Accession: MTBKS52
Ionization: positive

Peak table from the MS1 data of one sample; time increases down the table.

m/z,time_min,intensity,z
337.279,9.02,1.6e1,-
128.956,9.03,4.7e1,-
184.984,9.05,1.7e1,-
411.174,9.07,1.6e1,-
790.375,9.08,3.0e1,-
139.987,9.08,2.2e1,-
486.094,9.10,3.8e1,-
488.268,9.10,2.4e1,-
489.112,9.12,2.1e1,-
129.053,9.12,1.5e1,-
145.940,9.12,1.4e1,-
419.226,9.14,5.1e1,-
366.049,9.14,1.4e1,-
487.103,9.15,3.4e1,-
445.263,9.15,2.2e1,-
106.073,9.15,1.7e1,-
169.981,9.16,2.3e1,-
154.991,9.16,2.0e1,-
485.286,9.16,1.6e1,-
268.129,9.17,1.5e1,-
486.101,9.18,5.3e1,-
425.141,9.18,4.2e1,1
281.103,9.18,3.6e1,-
489.101,9.18,2.4e1,-
405.221,9.18,2.9e1,-
488.264,9.18,2.4e1,-
366.038,9.18,2.1e1,-
321.047,9.18,1.5e1,-
790.378,9.19,5.6e1,-
475.247,9.19,3.3e1,-
826.273,9.19,1.9e1,-
460.268,9.19,1.4e1,-
449.265,9.19,1.3e1,-
486.094,9.20,4.5e1,-
475.256,9.20,3.3e1,-
489.112,9.20,2.0e1,-
184.986,9.20,1.7e1,-
369.172,9.21,4.1e1,-
143.962,9.21,1.8e1,-
111.989,9.21,1.8e1,-
